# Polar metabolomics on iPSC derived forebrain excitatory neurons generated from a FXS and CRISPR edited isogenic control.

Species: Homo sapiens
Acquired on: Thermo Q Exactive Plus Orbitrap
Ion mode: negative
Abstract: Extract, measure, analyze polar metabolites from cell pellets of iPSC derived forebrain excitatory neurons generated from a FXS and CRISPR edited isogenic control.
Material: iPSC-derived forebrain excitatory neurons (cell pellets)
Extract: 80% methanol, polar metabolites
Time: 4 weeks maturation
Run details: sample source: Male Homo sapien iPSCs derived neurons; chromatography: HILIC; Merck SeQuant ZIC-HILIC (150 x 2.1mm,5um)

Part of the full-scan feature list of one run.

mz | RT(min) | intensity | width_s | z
225.078 | 0.06 | 3.5e4 | 6 | -
157.086 | 0.11 | 3.9e4 | 6 | -
96.968 | 0.18 | 4.0e4 | 18 | -
174.086 | 0.18 | 3.5e4 | 12 | -
107.037 | 0.21 | 1.4e5 | 9 | -
106.037 | 0.21 | 7.3e4 | 7 | -
178.054 | 0.21 | 5.8e4 | 10 | -
127.014 | 0.21 | 5.7e4 | 10 | -
121.003 | 0.21 | 4.7e4 | 19 | -
111.008 | 0.21 | 3.6e4 | 6 | -
99.925 | 0.23 | 3.4e4 | 9 | -
126.055 | 0.23 | 3.2e4 | 10 | -
185.154 | 0.25 | 4.2e4 | 15 | -
106.043 | 0.28 | 6.9e4 | 19 | -
171.030 | 0.28 | 3.6e4 | 13 | -
157.086 | 0.28 | 3.2e4 | 6 | -
110.071 | 0.30 | 3.8e4 | 19 | -
119.975 | 0.30 | 3.5e4 | 25 | -
93.019 | 0.30 | 3.1e4 | 12 | -
106.044 | 0.33 | 6.8e4 | 4 | -
171.102 | 0.33 | 5.6e4 | 76 | -
103.029 | 0.33 | 3.7e4 | 7 | -
124.039 | 0.35 | 4.3e4 | 45 | -
151.039 | 0.35 | 3.9e4 | 18 | -
126.055 | 0.35 | 3.4e4 | 7 | -
188.065 | 0.35 | 3.4e4 | 7 | -
178.054 | 0.38 | 3.4e4 | 7 | -
139.006 | 0.40 | 4.5e4 | 20 | -
127.014 | 0.40 | 4.1e4 | 18 | -
94.037 | 0.40 | 4.1e4 | 16 | -
143.070 | 0.40 | 3.6e4 | 18 | -
219.175 | 0.40 | 3.0e4 | 6 | -
106.044 | 0.45 | 8.2e4 | 12 | -
106.036 | 0.45 | 7.3e4 | 20 | -
174.041 | 0.45 | 6.7e4 | 25 | -
171.030 | 0.45 | 4.6e4 | 23 | -
188.046 | 0.45 | 4.4e4 | 23 | -
173.065 | 0.45 | 4.4e4 | 9 | -
206.068 | 0.45 | 4.2e4 | 13 | -
182.056 | 0.45 | 3.9e4 | 22 | -
90.970 | 0.45 | 3.8e4 | 23 | -
136.039 | 0.45 | 3.7e4 | 16 | -
219.052 | 0.45 | 3.2e4 | 6 | -
174.049 | 0.45 | 3.1e4 | 7 | -
117.020 | 0.47 | 1.9e5 | 20 | -
149.071 | 0.47 | 4.9e4 | 18 | -
216.052 | 0.47 | 4.9e4 | 16 | -
168.077 | 0.47 | 4.0e4 | 26 | -
176.065 | 0.47 | 3.9e4 | 26 | -
106.075 | 0.47 | 3.4e4 | 7 | -
125.054 | 0.47 | 3.2e4 | 6 | -
92.013 | 0.50 | 5.2e4 | 48 | -
174.086 | 0.50 | 4.2e4 | 13 | -
85.039 | 0.50 | 4.0e4 | 29 | -
123.038 | 0.50 | 3.9e4 | 13 | -
93.019 | 0.50 | 3.6e4 | 7 | -
85.003 | 0.50 | 3.5e4 | 9 | -
186.066 | 0.50 | 3.5e4 | 22 | -
99.925 | 0.50 | 3.4e4 | 9 | -
108.027 | 0.50 | 3.0e4 | 6 | -
109.003 | 0.52 | 5.6e4 | 13 | -
135.049 | 0.52 | 4.0e4 | 13 | -
188.939 | 0.52 | 3.8e4 | 6 | -
88.039 | 0.55 | 5.6e4 | 48 | -
83.032 | 0.55 | 4.8e4 | 22 | -
124.059 | 0.55 | 4.1e4 | 31 | -
153.066 | 0.55 | 4.1e4 | 29 | -
132.029 | 0.55 | 3.3e4 | 9 | -
165.030 | 0.55 | 3.0e4 | 9 | -
166.017 | 0.57 | 5.4e4 | 6 | -
103.029 | 0.57 | 5.0e4 | 6 | -
112.003 | 0.57 | 4.8e4 | 12 | -
185.154 | 0.57 | 3.9e4 | 16 | -
107.037 | 0.59 | 1.2e5 | 4 | -
160.087 | 0.59 | 4.1e4 | 23 | -
80.010 | 0.59 | 4.1e4 | 19 | -
107.031 | 0.59 | 3.3e4 | 9 | -
217.084 | 0.64 | 4.4e4 | 12 | -
192.066 | 0.64 | 3.7e4 | 16 | -
96.968 | 0.64 | 3.5e4 | 15 | -
117.020 | 0.67 | 1.2e5 | 6 | -
106.043 | 0.67 | 7.9e4 | 7 | -
165.018 | 0.67 | 4.7e4 | 18 | -
148.014 | 0.67 | 4.1e4 | 6 | -
157.086 | 0.67 | 4.1e4 | 25 | -
141.020 | 0.67 | 3.9e4 | 7 | -
125.054 | 0.67 | 3.7e4 | 6 | -
109.051 | 0.67 | 3.6e4 | 12 | -
178.025 | 0.67 | 3.6e4 | 9 | -
145.015 | 0.67 | 3.2e4 | 9 | -
170.081 | 0.67 | 3.0e4 | 6 | -
135.044 | 0.69 | 5.6e4 | 55 | -
151.039 | 0.69 | 3.6e4 | 12 | -
133.991 | 0.72 | 4.2e4 | 18 | -
167.107 | 0.72 | 3.5e4 | 25 | -
158.126 | 0.72 | 3.5e4 | 7 | -
191.118 | 0.72 | 3.2e4 | 26 | -
112.984 | 0.74 | 4.9e4 | 18 | -
71.012 | 0.74 | 4.3e4 | 19 | -
167.045 | 0.74 | 3.1e4 | 9 | -
188.082 | 0.76 | 5.4e4 | 31 | -
175.098 | 0.76 | 4.4e4 | 12 | -
92.974 | 0.76 | 4.4e4 | 38 | -
103.998 | 0.76 | 3.4e4 | 18 | -
113.023 | 0.76 | 3.3e4 | 13 | -
85.039 | 0.76 | 3.2e4 | 7 | -
119.975 | 0.79 | 3.5e4 | 23 | -
166.017 | 0.81 | 7.5e4 | 29 | -
137.939 | 0.81 | 5.0e4 | 41 | -
151.014 | 0.81 | 4.5e4 | 60 | -
94.037 | 0.81 | 4.3e4 | 36 | -
112.003 | 0.81 | 3.8e4 | 12 | -
192.066 | 0.81 | 3.5e4 | 13 | -
106.043 | 0.84 | 6.4e4 | 10 | -
147.075 | 0.84 | 3.4e4 | 17 | -
214.092 | 0.84 | 3.4e4 | 10 | -
112.998 | 0.84 | 3.2e4 | 6 | -
139.006 | 0.86 | 5.0e4 | 35 | -
217.084 | 0.86 | 4.7e4 | 16 | -
143.070 | 0.86 | 4.3e4 | 54 | -
99.925 | 0.86 | 4.1e4 | 23 | -
199.081 | 0.86 | 4.1e4 | 6 | -
208.062 | 0.86 | 3.7e4 | 15 | -
167.107 | 0.86 | 3.2e4 | 7 | -
117.020 | 0.89 | 1.8e5 | 10 | -
186.041 | 0.89 | 5.8e4 | 41 | -
194.056 | 0.89 | 4.8e4 | 13 | -
129.045 | 0.89 | 4.5e4 | 22 | -
85.039 | 0.89 | 4.2e4 | 7 | -
215.105 | 0.89 | 4.0e4 | 12 | -
232.120 | 0.89 | 4.0e4 | 4 | -
213.186 | 0.89 | 3.9e4 | 13 | -
145.059 | 0.89 | 3.6e4 | 9 | -
170.081 | 0.89 | 3.2e4 | 7 | -
93.019 | 0.89 | 3.2e4 | 9 | -
90.970 | 0.91 | 4.0e4 | 28 | -
126.055 | 0.96 | 3.6e4 | 17 | -
96.968 | 0.96 | 3.3e4 | 6 | -
133.991 | 0.96 | 3.2e4 | 13 | -
117.020 | 1.01 | 1.7e5 | 6 | -
165.018 | 1.01 | 4.6e4 | 12 | -
152.038 | 1.03 | 4.7e4 | 9 | -
207.052 | 1.03 | 3.3e4 | 7 | -
185.154 | 1.06 | 3.7e4 | 16 | -
119.975 | 1.06 | 3.7e4 | 9 | -
191.118 | 1.06 | 3.7e4 | 10 | -
197.046 | 1.06 | 3.3e4 | 6 | -
192.041 | 1.08 | 4.4e4 | 9 | -
198.041 | 1.08 | 3.7e4 | 15 | -
136.998 | 1.10 | 5.6e4 | 52 | -
127.014 | 1.13 | 6.6e4 | 35 | -
109.051 | 1.13 | 5.6e4 | 16 | -
103.998 | 1.13 | 4.2e4 | 6 | -
153.066 | 1.15 | 6.5e4 | 29 | -
190.081 | 1.15 | 6.2e4 | 22 | -
93.019 | 1.15 | 5.7e4 | 15 | -
145.059 | 1.15 | 5.1e4 | 6 | -
214.092 | 1.15 | 4.7e4 | 10 | -
188.065 | 1.15 | 4.6e4 | 9 | -
147.019 | 1.15 | 4.5e4 | 9 | -
163.025 | 1.15 | 4.3e4 | 12 | -
232.120 | 1.15 | 4.3e4 | 4 | -
205.109 | 1.15 | 4.3e4 | 7 | -
209.067 | 1.15 | 4.1e4 | 12 | -
96.032 | 1.15 | 4.1e4 | 6 | -
161.054 | 1.15 | 4.1e4 | 6 | -
192.066 | 1.15 | 3.3e4 | 6 | -
115.039 | 1.18 | 5.8e4 | 25 | -
188.046 | 1.18 | 4.3e4 | 17 | -
122.966 | 1.20 | 5.4e4 | 69 | -
226.092 | 1.20 | 5.1e4 | 25 | -
115.014 | 1.23 | 1.6e5 | 41 | -
100.998 | 1.23 | 1.5e5 | 22 | -
76.987 | 1.23 | 1.1e5 | 19 | -
99.055 | 1.23 | 7.5e4 | 52 | -
109.051 | 1.23 | 6.8e4 | 28 | -
148.014 | 1.23 | 5.3e4 | 17 | -
203.076 | 1.23 | 3.4e4 | 6 | -
234.063 | 1.23 | 3.3e4 | 4 | -
247.095 | 1.23 | 3.0e4 | 4 | -
137.939 | 1.25 | 5.4e4 | 38 | -
107.060 | 1.27 | 7.6e4 | 41 | -
120.032 | 1.27 | 6.8e4 | 19 | -
175.025 | 1.27 | 6.6e4 | 38 | -
216.052 | 1.27 | 6.4e4 | 15 | -
263.105 | 1.27 | 6.1e4 | 31 | 1
130.929 | 1.27 | 4.4e4 | 6 | -
143.082 | 1.27 | 4.3e4 | 6 | -
229.092 | 1.28 | 3.2e4 | 6 | -
106.043 | 1.30 | 1.1e5 | 13 | -
189.041 | 1.30 | 1.1e5 | 46 | -
123.066 | 1.30 | 1.0e5 | 45 | -
149.071 | 1.30 | 7.9e4 | 41 | -
174.086 | 1.30 | 6.2e4 | 32 | -
160.087 | 1.30 | 5.7e4 | 23 | -
163.025 | 1.30 | 5.4e4 | 13 | -
163.050 | 1.30 | 5.2e4 | 13 | -
192.052 | 1.30 | 4.2e4 | 9 | -
163.014 | 1.30 | 3.7e4 | 13 | -
233.104 | 1.30 | 3.6e4 | 9 | -
207.088 | 1.32 | 8.2e4 | 44 | -
206.068 | 1.32 | 6.4e4 | 49 | -
214.092 | 1.32 | 6.2e4 | 38 | -
173.065 | 1.32 | 5.4e4 | 25 | -
198.042 | 1.32 | 5.1e4 | 7 | -
292.096 | 1.32 | 3.5e4 | 10 | -
260.079 | 1.32 | 3.1e4 | 6 | -
224.094 | 1.35 | 1.7e5 | 28 | -
73.016 | 1.35 | 1.2e5 | 54 | -
129.045 | 1.35 | 7.9e4 | 25 | -
151.014 | 1.35 | 5.0e4 | 35 | -
229.120 | 1.35 | 3.1e4 | 4 | -
226.084 | 1.35 | 7.0e4 | 16 | -
79.029 | 1.37 | 1.8e5 | 20 | -
97.003 | 1.37 | 1.5e5 | 39 | -
119.035 | 1.37 | 1.2e5 | 41 | -
84.019 | 1.37 | 1.2e5 | 20 | -
109.003 | 1.37 | 1.2e5 | 22 | -
215.105 | 1.37 | 9.3e4 | 17 | -
121.003 | 1.37 | 9.3e4 | 41 | -
119.048 | 1.37 | 9.2e4 | 35 | -
219.088 | 1.37 | 9.0e4 | 52 | -
192.088 | 1.37 | 8.6e4 | 29 | -
152.082 | 1.37 | 7.9e4 | 33 | -
83.032 | 1.37 | 7.6e4 | 36 | -
85.039 | 1.37 | 7.5e4 | 22 | -
168.077 | 1.37 | 7.1e4 | 22 | -
77.013 | 1.37 | 7.0e4 | 13 | -
93.027 | 1.37 | 6.9e4 | 41 | -
168.041 | 1.37 | 6.9e4 | 61 | -
208.062 | 1.37 | 6.2e4 | 17 | -
84.044 | 1.37 | 5.9e4 | 61 | -
190.081 | 1.37 | 5.4e4 | 29 | -
194.056 | 1.37 | 5.4e4 | 38 | -
95.979 | 1.37 | 5.3e4 | 13 | -
112.003 | 1.37 | 5.2e4 | 33 | -
280.132 | 1.37 | 5.0e4 | 30 | -
96.019 | 1.37 | 4.9e4 | 9 | -
256.095 | 1.37 | 4.6e4 | 20 | -
245.079 | 1.37 | 4.1e4 | 19 | -
248.973 | 1.37 | 4.0e4 | 4 | -
154.025 | 1.37 | 3.8e4 | 9 | -
268.132 | 1.37 | 3.1e4 | 9 | -
261.111 | 1.37 | 3.1e4 | 9 | -
137.046 | 1.40 | 1.4e5 | 41 | -
160.070 | 1.40 | 1.3e5 | 32 | -
149.082 | 1.40 | 1.1e5 | 47 | -
186.041 | 1.40 | 9.3e4 | 44 | -
141.030 | 1.40 | 9.3e4 | 36 | -
170.071 | 1.40 | 9.1e4 | 49 | -
124.014 | 1.40 | 8.8e4 | 39 | -
137.054 | 1.40 | 8.5e4 | 54 | -
176.065 | 1.40 | 8.3e4 | 23 | -
217.084 | 1.40 | 8.0e4 | 22 | -
192.077 | 1.40 | 7.8e4 | 47 | -
92.013 | 1.40 | 7.6e4 | 36 | -
176.093 | 1.40 | 7.5e4 | 45 | -
153.066 | 1.40 | 7.2e4 | 36 | -
141.020 | 1.40 | 7.1e4 | 20 | -
201.041 | 1.40 | 6.9e4 | 51 | -
164.057 | 1.40 | 6.8e4 | 28 | -
125.071 | 1.40 | 6.8e4 | 6 | -
163.069 | 1.40 | 6.4e4 | 54 | -
142.061 | 1.40 | 5.9e4 | 7 | -
85.003 | 1.40 | 5.5e4 | 17 | -
112.998 | 1.40 | 4.9e4 | 9 | -
207.052 | 1.40 | 4.9e4 | 16 | -
182.056 | 1.40 | 4.9e4 | 7 | -
160.014 | 1.40 | 4.2e4 | 15 | -
234.063 | 1.40 | 3.3e4 | 4 | -
321.122 | 1.40 | 3.1e4 | 25 | -
251.069 | 1.40 | 3.0e4 | 7 | -
181.051 | 1.42 | 9.5e4 | 38 | -
124.059 | 1.42 | 8.0e4 | 49 | -
175.098 | 1.42 | 7.3e4 | 23 | -
199.098 | 1.42 | 7.2e4 | 49 | -
234.100 | 1.42 | 6.9e4 | 19 | -
216.052 | 1.42 | 6.3e4 | 28 | -
203.076 | 1.42 | 5.3e4 | 6 | -
308.127 | 1.42 | 4.7e4 | 22 | -
242.116 | 1.42 | 3.3e4 | 4 | -
166.017 | 1.44 | 5.8e4 | 10 | -
115.039 | 1.47 | 5.5e4 | 29 | -
230.068 | 1.49 | 1.3e5 | 14 | -
266.116 | 1.49 | 1.1e5 | 51 | -
244.084 | 1.49 | 9.5e4 | 19 | -
197.057 | 1.49 | 9.4e4 | 55 | -
282.111 | 1.49 | 9.0e4 | 34 | -
220.084 | 1.49 | 8.9e4 | 3 | -
231.100 | 1.49 | 8.6e4 | 14 | -
103.029 | 1.49 | 7.4e4 | 17 | -
147.075 | 1.49 | 7.3e4 | 23 | -
148.070 | 1.49 | 7.0e4 | 23 | -
120.032 | 1.49 | 6.9e4 | 22 | -
270.111 | 1.49 | 6.9e4 | 5 | -
271.095 | 1.49 | 6.3e4 | 38 | -
296.127 | 1.49 | 5.9e4 | 32 | -
136.998 | 1.49 | 5.8e4 | 35 | -
283.131 | 1.49 | 5.7e4 | 4 | -
257.079 | 1.49 | 5.7e4 | 15 | -
197.046 | 1.49 | 5.6e4 | 15 | -
221.068 | 1.49 | 5.3e4 | 9 | -
273.111 | 1.49 | 5.2e4 | 20 | -
256.084 | 1.49 | 5.2e4 | 31 | -
276.100 | 1.49 | 5.0e4 | 36 | -
284.127 | 1.49 | 5.0e4 | 7 | -
228.100 | 1.49 | 5.0e4 | 4 | -
106.075 | 1.49 | 4.8e4 | 6 | -
228.052 | 1.49 | 4.8e4 | 7 | -
305.127 | 1.49 | 4.7e4 | 7 | -
290.116 | 1.49 | 4.7e4 | 31 | 1
217.109 | 1.49 | 4.6e4 | 10 | -
256.120 | 1.49 | 4.5e4 | 15 | -
248.115 | 1.49 | 4.3e4 | 4 | -
130.929 | 1.49 | 4.3e4 | 10 | -
174.049 | 1.49 | 4.3e4 | 6 | -
245.115 | 1.49 | 4.2e4 | 31 | -
262.085 | 1.49 | 4.2e4 | 7 | -
103.998 | 1.49 | 4.2e4 | 6 | -
126.055 | 1.49 | 4.1e4 | 6 | -
293.127 | 1.49 | 4.0e4 | 15 | -
265.085 | 1.49 | 4.0e4 | 39 | -
258.111 | 1.49 | 3.9e4 | 4 | -
283.095 | 1.49 | 3.9e4 | 15 | -
279.112 | 1.49 | 3.8e4 | 4 | -
291.111 | 1.49 | 3.8e4 | 9 | -
233.068 | 1.49 | 3.7e4 | 23 | -
243.064 | 1.49 | 3.7e4 | 4 | -
269.080 | 1.49 | 3.6e4 | 16 | -
229.109 | 1.49 | 3.5e4 | 4 | -
125.071 | 1.52 | 7.2e4 | 17 | -
211.097 | 1.52 | 5.9e4 | 102 | -
145.059 | 1.54 | 6.8e4 | 25 | -
188.046 | 1.54 | 5.2e4 | 17 | -
178.025 | 1.54 | 4.6e4 | 10 | -
220.101 | 1.54 | 3.8e4 | 12 | -
106.044 | 1.57 | 1.2e5 | 26 | -
264.100 | 1.57 | 1.1e5 | 29 | -
106.036 | 1.57 | 1.1e5 | 7 | -
131.060 | 1.57 | 9.2e4 | 44 | -
174.041 | 1.57 | 9.0e4 | 51 | -
188.082 | 1.57 | 8.8e4 | 32 | -
199.081 | 1.57 | 7.9e4 | 45 | -
240.100 | 1.57 | 7.7e4 | 45 | -
123.038 | 1.57 | 7.2e4 | 44 | -
179.093 | 1.57 | 6.9e4 | 51 | -
208.062 | 1.57 | 6.4e4 | 13 | -
110.071 | 1.57 | 6.3e4 | 29 | -
198.042 | 1.57 | 6.2e4 | 20 | -
280.095 | 1.57 | 6.1e4 | 7 | -
124.039 | 1.57 | 6.0e4 | 26 | -
175.098 | 1.57 | 5.9e4 | 15 | -
279.100 | 1.57 | 5.1e4 | 7 | -
181.072 | 1.57 | 4.7e4 | 12 | -
285.111 | 1.57 | 4.5e4 | 23 | -
270.100 | 1.57 | 4.2e4 | 4 | -
238.093 | 1.57 | 4.0e4 | 4 | -
292.132 | 1.57 | 3.9e4 | 13 | -
184.070 | 1.57 | 3.8e4 | 6 | -
223.083 | 1.57 | 3.6e4 | 4 | -
213.097 | 1.57 | 3.5e4 | 6 | -
224.069 | 1.57 | 3.2e4 | 4 | -
161.035 | 1.57 | 3.2e4 | 7 | -
298.106 | 1.57 | 3.1e4 | 15 | -
281.079 | 1.57 | 3.1e4 | 4 | -
211.081 | 1.59 | 5.7e4 | 15 | -
133.991 | 1.59 | 3.8e4 | 7 | -
148.087 | 1.59 | 3.7e4 | 6 | -
154.025 | 1.61 | 5.2e4 | 9 | -
224.057 | 1.61 | 4.9e4 | 19 | -
162.041 | 1.61 | 4.6e4 | 12 | -
106.036 | 1.64 | 1.0e5 | 13 | -
172.957 | 1.64 | 7.0e4 | 16 | -
148.014 | 1.64 | 5.8e4 | 13 | -
106.029 | 1.64 | 4.7e4 | 9 | -
95.979 | 1.64 | 4.7e4 | 12 | -
96.968 | 1.64 | 4.1e4 | 6 | -
112.014 | 1.64 | 4.0e4 | 7 | -
111.008 | 1.64 | 3.2e4 | 6 | -
244.120 | 1.66 | 5.7e4 | 9 | -
122.966 | 1.66 | 5.5e4 | 22 | -
185.154 | 1.66 | 5.2e4 | 13 | -
166.025 | 1.66 | 4.1e4 | 9 | -
165.066 | 1.66 | 3.8e4 | 6 | -
112.984 | 1.69 | 3.8e4 | 9 | -
221.104 | 1.71 | 6.0e4 | 5 | -
167.045 | 1.71 | 4.5e4 | 9 | -
139.014 | 1.73 | 6.8e4 | 16 | -
175.025 | 1.73 | 5.3e4 | 12 | -
192.041 | 1.73 | 4.2e4 | 7 | -
171.102 | 1.76 | 5.4e4 | 16 | -
90.970 | 1.76 | 4.6e4 | 10 | -
220.101 | 1.76 | 4.4e4 | 7 | -
109.003 | 1.81 | 7.1e4 | 15 | -
166.017 | 1.81 | 5.7e4 | 15 | -
84.044 | 1.81 | 5.0e4 | 7 | -
255.088 | 1.81 | 4.9e4 | 9 | -
225.077 | 1.81 | 3.6e4 | 12 | -
241.072 | 1.81 | 3.1e4 | 7 | -
603.463 | 1.81 | 3.0e4 | 9 | 1
